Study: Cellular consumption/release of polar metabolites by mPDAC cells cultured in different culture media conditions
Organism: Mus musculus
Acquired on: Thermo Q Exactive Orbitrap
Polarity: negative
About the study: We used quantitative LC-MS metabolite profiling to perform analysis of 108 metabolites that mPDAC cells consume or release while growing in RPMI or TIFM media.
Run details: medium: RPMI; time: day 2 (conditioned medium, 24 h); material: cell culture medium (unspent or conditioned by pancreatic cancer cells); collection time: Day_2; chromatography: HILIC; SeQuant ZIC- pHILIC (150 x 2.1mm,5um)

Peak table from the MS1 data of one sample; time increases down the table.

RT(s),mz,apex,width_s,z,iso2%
207,75.027,2.0e4,17,-,-
208,163.114,1.3e5,30,-,-
208,143.109,1.2e5,19,-,-
208,77.015,6.4e4,81,-,-
208,258.923,6.3e4,161,-,-
208,248.082,4.3e4,13,-,-
208,141.925,3.8e4,10,-,-
208,85.005,2.4e4,13,-,-
208,260.131,2.4e4,27,-,-
208,149.062,2.3e4,6,-,-
208,90.010,2.2e4,18,-,-
208,340.206,1.9e4,33,-,-
209,115.077,1.1e5,7,-,-
209,154.089,1.0e5,13,-,-
209,91.023,4.0e4,13,-,-
209,164.985,3.9e4,25,-,-
209,211.099,2.9e4,10,-,-
209,165.042,2.4e4,13,-,-
210,175.099,3.5e4,5,-,-
210,199.099,2.9e4,11,-,-
210,638.083,2.9e4,14,-,-
210,372.159,2.7e4,7,-,-
210,393.044,2.4e4,6,-,-
210,101.036,2.1e4,6,-,-
210,662.401,2.1e4,21,-,-
210,289.131,1.9e4,5,-,-
211,135.046,2.1e5,5,-,-
211,231.089,2.1e5,13,1,-
211,157.052,1.7e5,7,-,-
211,164.048,1.5e5,5,-,-
211,199.063,1.4e5,6,-,-
211,307.121,1.3e5,6,-,-
211,171.068,1.1e5,6,-,-
211,213.078,8.8e4,7,-,-
211,99.010,8.8e4,8,-,-
211,201.078,8.0e4,7,-,-
211,215.094,7.8e4,7,-,-
211,243.089,7.4e4,7,-,-
211,101.061,6.5e4,7,-,-
211,192.068,5.4e4,7,-,-
211,229.074,5.0e4,7,-,-
211,185.083,4.8e4,8,-,-
211,245.068,4.3e4,6,-,-
211,215.058,4.2e4,7,-,-
211,165.051,3.9e4,6,-,-
211,159.523,3.8e4,18,-,-
211,131.072,3.6e4,5,-,-
211,137.968,3.6e4,7,-,-
211,229.110,3.5e4,6,-,-
211,172.099,3.4e4,6,-,-
211,259.084,3.2e4,8,-,-
211,241.121,3.1e4,7,-,-
211,257.105,3.1e4,11,-,-
211,285.128,2.8e4,8,-,-
211,173.083,2.7e4,10,-,-
211,259.120,2.6e4,12,-,-
211,287.116,2.5e4,6,-,-
211,155.073,2.4e4,8,-,-
211,169.088,2.4e4,10,-,-
211,227.094,2.3e4,16,-,-
211,167.072,2.1e4,5,-,-
213,185.047,2.2e5,7,1,-
213,169.052,1.1e5,7,-,-
213,164.901,9.1e4,8,-,-
213,545.028,8.9e4,10,1,-
213,158.083,8.7e4,7,-,-
213,159.067,8.4e4,7,-,-
213,133.088,5.1e4,5,-,-
213,217.073,5.1e4,12,-,-
213,159.031,4.5e4,8,-,-
213,273.100,4.2e4,12,-,-
213,178.967,3.7e4,12,-,-
213,215.116,3.4e4,5,-,-
213,123.057,3.2e4,7,-,-
213,141.057,3.0e4,7,-,-
213,255.089,2.9e4,12,-,-
213,125.062,2.9e4,11,-,-
213,104.004,2.5e4,40,-,-
213,209.047,2.4e4,8,-,-
213,187.099,2.2e4,8,-,-
213,247.084,2.1e4,13,-,-
213,241.074,2.0e4,16,-,-
213,207.118,2.0e4,6,-,-
214,162.904,1.5e5,7,-,-
214,133.993,4.4e4,16,-,-
214,194.078,3.1e4,7,-,-
214,190.056,2.5e4,7,-,-
214,203.094,2.4e4,10,-,-
214,192.992,2.1e4,5,-,-
214,129.077,1.9e4,7,-,-
215,75.016,7.7e4,8,-,-
215,75.003,5.7e4,5,-,-
215,180.070,3.2e4,10,-,-
215,142.958,2.4e4,6,-,-
215,160.951,2.4e4,12,-,-
216,194.057,2.3e5,8,-,-
216,150.067,3.0e4,7,-,-
216,293.109,2.9e4,12,-,-
216,182.962,2.5e4,8,-,-
216,193.053,2.2e4,14,-,-
216,368.023,2.1e4,6,-,-
217,187.063,1.1e5,14,-,-
217,143.072,1.0e5,16,-,-
217,188.037,7.8e4,10,1,-
217,130.932,7.7e4,11,-,-
217,207.109,2.2e4,10,-,-
219,143.917,2.1e5,22,-,-
219,107.935,1.3e5,18,-,-
219,125.901,1.0e5,17,-,-
219,127.898,8.8e4,19,-,-
219,169.851,5.3e4,17,-,-
219,132.869,3.7e4,16,-,-
219,167.853,3.5e4,18,-,-
219,132.930,3.4e4,23,-,-
219,187.907,3.4e4,18,-,-
219,122.073,1.9e4,16,-,-
220,194.870,1.6e5,12,-,-
220,196.868,1.4e5,13,-,-
220,214.834,8.8e4,10,-,-
220,212.836,7.9e4,10,-,-
220,205.834,7.4e4,11,-,-
220,216.832,3.9e4,11,-,-
220,347.014,3.4e4,11,-,-
220,198.867,3.2e4,12,-,-
220,144.917,2.9e4,27,-,-
220,195.915,2.1e4,13,-,-
220,553.832,2.0e4,5,-,-
221,114.937,1.1e5,14,-,-
221,203.836,6.9e4,10,-,-
221,116.935,6.4e4,20,-,-
221,130.932,6.3e4,13,-,-
221,195.062,6.1e4,10,-,-
222,356.051,4.4e4,13,-,-
222,207.832,3.1e4,11,-,-
223,176.022,8.5e4,15,2,-
223,134.866,3.4e4,12,-,-
225,375.034,1.1e5,13,1,-
225,729.094,2.9e4,12,-,-
226,242.015,6.8e4,12,-,-
226,604.996,6.1e4,15,1,-
226,114.903,2.6e4,14,-,-
226,93.010,2.5e4,7,-,-
226,415.027,2.4e4,13,-,-
226,613.734,2.3e4,16,-,-
227,206.050,3.7e4,11,-,-
227,229.041,3.2e4,13,-,-
228,662.393,2.0e4,92,-,-
229,638.073,2.8e4,18,-,-
229,146.029,2.8e4,11,-,-
229,126.988,2.5e4,11,-,-
231,298.959,1.2e5,10,-,-
231,125.901,6.4e4,15,-,-
231,101.025,4.1e4,22,-,-
231,299.958,1.9e4,9,-,-
232,114.020,1.1e5,15,-,-
232,176.040,2.9e4,12,-,-
232,376.937,2.4e4,9,-,-
232,341.182,2.0e4,11,-,-
233,75.012,2.3e4,13,-,-
234,277.933,1.9e4,22,-,-
236,76.971,1.2e5,34,-,-
236,117.057,4.0e4,13,-,-
237,125.901,4.2e4,18,-,-
237,139.077,3.1e4,14,-,-
237,189.069,2.2e4,12,-,-
237,224.062,2.1e4,7,-,-
237,169.001,2.1e4,11,-,-
238,379.146,3.3e4,10,-,-
238,205.093,2.8e4,16,-,-
239,357.034,3.9e4,14,-,-
239,166.995,3.2e4,87,-,-
240,320.898,4.6e4,60,-,-
240,138.068,3.7e4,11,-,-
240,638.085,2.6e4,22,-,-
242,360.891,2.2e4,62,-,-
242,553.833,2.0e4,6,-,-
243,87.046,9.3e4,14,-,-
243,147.031,6.5e4,13,-,-
243,141.925,3.8e4,60,-,-
243,150.088,2.0e4,10,-,-
244,159.031,4.2e4,13,-,-
244,150.057,3.2e4,16,-,-
244,368.031,2.6e4,13,-,-
244,427.998,2.0e4,11,-,-
245,350.020,6.7e4,12,-,-
245,192.090,3.5e4,11,-,-
245,159.528,3.0e4,7,-,-
246,267.093,2.3e5,13,1,-
246,111.021,5.0e4,33,-,-
246,228.934,4.9e4,141,-,-
246,138.057,2.5e4,11,-,-
246,865.177,2.1e4,37,-,-
248,227.069,7.5e4,12,-,-
248,349.024,2.3e4,10,-,-
248,193.102,2.3e4,13,-,-
248,147.067,2.0e4,12,-,-
249,184.063,5.2e4,20,-,-
249,143.036,4.9e4,17,-,-
249,255.090,4.5e4,20,-,-
249,151.008,4.1e4,10,-,-
